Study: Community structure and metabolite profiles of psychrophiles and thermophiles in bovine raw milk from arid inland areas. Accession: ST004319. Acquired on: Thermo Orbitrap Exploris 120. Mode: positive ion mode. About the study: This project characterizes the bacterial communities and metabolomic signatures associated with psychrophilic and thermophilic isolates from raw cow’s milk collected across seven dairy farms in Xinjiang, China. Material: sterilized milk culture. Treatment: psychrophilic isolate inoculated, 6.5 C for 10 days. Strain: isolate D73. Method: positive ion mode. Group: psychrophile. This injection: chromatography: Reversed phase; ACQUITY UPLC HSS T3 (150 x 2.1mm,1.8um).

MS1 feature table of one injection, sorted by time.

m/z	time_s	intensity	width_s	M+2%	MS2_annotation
284.332	367	4.9e5	4	-
302.269	368	1.1e6	3	-	C17H36NO3+
111.020	369	1.4e6	4	-
110.020	370	8.2e5	13	-
860.469	370	1.8e6	2	14
838.487	370	1.1e6	3	15
297.083	370	5.1e5	3	15
223.064	371	7.2e5	3	-
110.020	371	8.8e5	2	-
407.186	372	5.5e5	2	-	C25H27O5+
358.369	372	2.8e7	3	3	C22H48NO2+
440.410	372	1.7e7	3	5	C27H54NO3+
402.395	373	1.2e6	3	-
586.397	373	8.5e5	3	7
608.379	373	7.2e5	3	16
484.437	373	1.0e6	3	7	C29H58NO4+
374.363	374	2.0e6	3	-
223.989	374	9.2e5	91	-
197.096	374	8.8e5	2	-
251.201	374	6.0e5	3	-	C16H27O2+
314.342	374	2.6e6	3	-
306.243	375	2.0e6	3	-	C19H32NO2+
110.020	375	1.0e6	2	-
433.330	375	5.7e5	3	-
340.349	377	1.2e6	15	-
197.118	377	7.6e5	3	-	C11H17O3+
677.239	377	4.7e5	3	-
253.180	377	3.6e6	3	-	C15H25O3+
342.337	377	5.7e5	3	-	C21H44NO2+
200.201	378	2.3e6	3	-
110.020	378	1.5e6	3	-
768.281	378	8.2e5	2	-
773.237	378	4.8e5	2	-
270.316	379	1.7e6	4	-	C18H40N+
338.342	379	4.3e7	16	-	C22H44NO+
540.427	379	6.2e6	2	7
908.469	380	9.2e5	2	15
379.337	380	7.6e5	33	-	C28H43+
276.160	380	7.4e5	2	-
291.196	380	6.4e5	3	-
886.488	380	6.2e5	2	-
315.196	380	1.2e6	3	-	1,4a-dimethyl-9-oxo-7-propan-2-yl-3,4,10,10a-tetrahydro-2H-phenanthrene-1-carboxylic acid, C20H26O3 [M+H]+
584.453	380	1.1e6	2	8	C33H62NO7+
284.332	382	1.0e7	4	2	C19H42N+
816.281	382	6.6e6	3	17
821.237	382	3.6e6	3	18
844.313	382	2.2e6	3	17
459.357	382	1.1e6	3	6
437.374	382	7.9e5	3	-
309.076	382	5.4e5	2	-	C18H13O5+
110.020	383	2.1e6	5	-
334.275	383	1.2e6	3	-	C21H36NO2+
476.299	384	2.9e6	2	6
298.347	385	6.9e6	4	2	C20H44N+
267.172	385	5.9e5	3	-	C12H28O4P+
312.363	386	8.4e5	4	-
271.227	387	6.0e5	4	-
284.295	389	1.2e7	7	2
235.170	391	9.8e6	3	1
204.139	391	1.5e6	3	-
326.379	391	8.5e5	3	-	C22H48N+
468.442	391	1.2e7	3	6
249.185	392	4.7e6	3	-	C16H25O2+
396.421	392	6.6e5	3	-
512.468	392	8.6e5	2	-	C31H62NO4+
883.359	394	8.6e5	2	16
878.403	394	6.6e5	3	16
277.180	396	5.7e5	2	-
407.186	397	1.5e6	3	-	C25H27O5+
205.086	397	9.5e5	3	-
414.359	397	8.6e5	3	-	C24H48NO4+
717.306	397	6.6e5	3	-
365.137	397	5.0e6	4	3	C20H22NaO5+
343.155	397	5.5e5	4	-
388.213	397	5.4e5	3	-
271.133	397	5.2e5	2	-
163.076	397	1.0e6	4	-	C10H11O2+
221.154	397	4.8e5	4	-
368.426	399	8.9e5	3	-	C25H54N+
396.421	399	8.6e5	3	-	C26H54NO+
969.396	399	1.3e6	2	15
964.441	399	9.1e5	3	16
372.348	399	4.8e5	3	-
554.443	400	1.8e6	3	10	C32H60NO6+
346.311	400	1.4e6	7	-
219.175	400	1.3e6	3	-	C15H23O+
568.458	401	5.2e6	3	10	C33H62NO6+
410.436	401	1.3e6	3	-	C27H56NO+
577.336	401	1.0e6	4	-
479.270	401	7.2e5	6	-
502.345	401	6.5e5	5	-
266.248	402	6.2e5	4	-
310.311	402	6.1e6	5	-
786.602	402	6.7e5	48	-	PC 36:2, C44H84NO8P [M+H]+
573.489	402	5.5e5	62	-
457.288	403	1.6e6	5	-
612.485	403	9.0e5	2	-
813.686	403	7.8e5	67	-	SM 42:2;O2, C47H93N2O6P [M+H]+
750.551	403	7.7e5	12	-
710.558	403	4.9e5	11	-
383.205	403	2.8e7	3	3
361.223	403	9.4e6	3	3	Tributyl citrate, C18H32O7 [M+H]+
406.281	403	3.6e6	2	5
312.363	403	2.1e6	5	-
378.249	403	2.0e6	2	-
728.568	403	2.0e6	13	17	C41H78NO9+
259.154	403	1.4e6	3	-	C13H23O5+
311.315	403	1.3e6	6	-
743.419	403	7.9e5	2	-
298.275	403	5.0e5	6	-
887.453	404	7.6e5	12	-
887.478	404	5.7e5	2	-
672.468	404	5.4e5	51	-
203.071	404	5.3e5	2	-
536.166	405	1.8e6	35	-
715.290	405	6.2e5	2	-
538.165	405	5.3e5	38	-
405.171	405	1.4e6	2	-
248.148	405	4.9e5	6	-
675.496	405	9.5e5	56	-	C37H71O8P [M+H]+
788.617	405	7.5e5	41	-	C44H87NO8P+
688.492	405	6.4e5	31	-
519.139	405	5.0e5	31	-
758.570	406	5.4e5	46	-
279.160	406	3.6e7	3	2	C16H23O4+
149.024	406	2.7e7	3	-
306.119	406	2.0e6	2	-
326.633	406	8.2e5	3	-
330.301	406	7.0e5	3	-
318.043	406	6.4e5	4	-
205.086	406	1.5e7	3	-
208.070	406	2.2e6	3	-
465.313	406	4.9e5	3	-
152.007	406	4.8e5	3	-
180.038	407	7.7e5	3	-
558.438	407	4.9e5	3	-
326.379	408	1.4e6	7	-	C22H48N+
340.359	409	1.1e6	11	-
508.582	409	8.6e5	31	-
324.327	409	1.9e6	9	-	C21H42NO+
690.507	409	1.9e6	30	-	C37H73NO8P+
551.504	409	9.4e5	60	-	C35H67O4+
674.484	409	9.1e5	57	-
111.020	410	2.5e6	10	-
692.524	410	1.3e6	26	-	PE 32:0, C37H74NO8P [M+H]+
214.217	410	1.3e6	3	-	C13H28NO+
113.964	410	2.0e6	36	-
537.167	410	8.2e5	34	-
400.719	410	4.8e5	3	-
603.351	410	7.3e5	3	-
887.659	410	7.2e5	5	-
397.384	410	6.1e5	19	-
326.197	410	5.6e5	3	-
303.181	411	1.6e6	2	-
576.508	411	7.8e5	53	-
718.537	411	6.4e5	18	-
716.523	411	6.2e5	17	-
578.523	411	5.5e5	53	-
285.171	411	4.8e5	2	-
175.016	411	6.3e5	4	-
278.248	411	5.9e5	6	-
109.022	412	8.7e5	24	-
283.264	412	5.7e5	4	-
367.263	412	1.5e6	28	-
469.426	412	5.7e5	9	-
545.841	412	5.5e5	12	-
159.969	413	5.0e5	14	-
273.262	413	7.2e5	9	-
887.421	413	5.3e5	5	-
256.264	414	8.7e5	11	-	C16H34NO+
170.118	414	6.3e5	2	-
474.827	414	5.0e5	10	-
272.259	414	3.9e6	10	-	NAE 14:0, C16H33NO2 [M+H]+
226.160	414	8.8e5	2	-
172.134	414	5.4e5	3	-
205.017	415	4.8e5	31	-
228.233	415	2.1e6	3	-	C14H29NO [M+H]+
887.478	416	9.5e5	2	-
698.482	416	7.7e5	34	-
396.457	416	5.7e5	4	-
782.569	416	4.8e5	7	-
678.479	417	6.2e5	3	-
722.507	417	5.5e5	2	-
421.233	417	5.0e5	21	-
284.295	417	3.3e7	5	2
887.453	417	1.2e6	7	-
110.522	417	1.2e6	29	-
299.259	417	6.9e5	3	-
110.020	417	1.2e7	34	-
367.765	417	7.7e5	22	-
400.217	418	1.2e6	18	-
634.453	418	9.4e5	3	-	C33H64NO10+
376.322	418	7.0e5	5	-
595.383	419	6.7e5	3	-
590.428	419	1.2e6	3	-
172.134	419	7.4e5	3	-
852.607	420	8.0e5	3	-
546.401	420	1.2e6	3	-
551.356	420	9.7e5	3	-
130.159	420	7.2e5	22	-
